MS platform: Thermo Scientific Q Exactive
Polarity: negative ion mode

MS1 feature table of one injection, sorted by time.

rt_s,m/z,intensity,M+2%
683,95.980,1.1e5,-
683,221.800,9.4e4,-
683,319.127,9.4e4,-
683,215.997,8.3e4,-
683,85.029,7.6e4,-
683,534.151,6.9e4,-
683,137.892,6.5e4,-
683,155.082,6.3e4,-
683,415.067,6.1e4,-
683,225.795,5.8e4,-
683,225.051,5.3e4,-
683,80.917,5.0e4,-
683,210.015,4.7e4,-
683,207.002,4.3e4,-
683,183.102,3.9e4,-
683,132.045,3.6e4,-
684,255.132,3.5e5,-
684,212.834,2.2e5,-
684,254.106,1.5e5,-
684,233.150,1.5e5,-
684,236.105,1.2e5,-
684,356.171,1.1e5,-
684,221.154,9.1e4,-
684,205.004,8.7e4,-
684,236.096,8.4e4,-
684,217.836,8.0e4,-
684,100.933,7.9e4,-
684,148.906,7.7e4,-
684,120.020,7.7e4,-
684,331.119,7.6e4,-
684,289.108,7.3e4,-
684,170.082,6.4e4,-
684,123.858,6.4e4,-
684,425.123,6.1e4,-
684,280.078,6.0e4,-
684,352.213,5.8e4,-
684,121.014,5.6e4,-
684,146.082,5.3e4,-
684,284.267,5.1e4,-
684,220.971,4.6e4,-
684,260.007,4.6e4,-
684,110.025,4.4e4,-
684,78.919,4.3e4,-
684,172.007,4.3e4,-
684,193.025,4.1e4,-
684,401.130,4.0e4,-
684,298.060,3.9e4,-
686,210.999,2.2e5,-
686,222.015,1.8e5,-
686,135.894,1.6e5,-
686,117.115,1.5e5,-
686,116.059,1.3e5,-
686,92.928,1.2e5,-
686,116.091,1.0e5,-
686,157.098,9.9e4,-
686,223.798,9.6e4,-
686,200.054,9.0e4,-
686,132.900,8.8e4,-
686,96.977,7.7e4,-
686,94.925,6.5e4,-
686,173.004,6.4e4,-
686,139.043,6.2e4,-
686,130.040,5.7e4,-
686,295.125,5.5e4,-
686,315.141,5.0e4,-
686,105.955,4.7e4,-
686,329.152,4.5e4,-
686,250.145,4.4e4,-
686,205.867,4.3e4,-
686,116.093,4.0e4,-
686,298.022,3.7e4,-
686,118.051,3.6e4,-
687,171.066,2.5e5,-
687,76.970,2.0e5,-
687,174.030,1.8e5,-
687,127.076,1.1e5,-
687,114.056,9.8e4,-
687,173.056,9.0e4,-
687,122.024,6.3e4,-
687,130.135,6.2e4,-
687,176.983,5.7e4,-
687,131.071,5.7e4,-
687,173.957,5.3e4,-
687,327.181,4.5e4,-
687,105.046,4.1e4,-
687,185.082,3.9e4,-
687,127.040,3.9e4,-
687,130.957,3.8e4,-
689,225.015,2.5e5,-
689,154.947,2.5e5,-
689,238.067,1.1e5,-
689,195.906,1.0e5,-
689,120.016,8.9e4,-
689,232.979,8.7e4,-
689,235.181,7.3e4,-
689,262.028,5.1e4,-
689,126.950,3.7e4,-
690,210.931,1.7e5,-
690,290.037,5.4e4,-
690,209.934,4.2e4,-
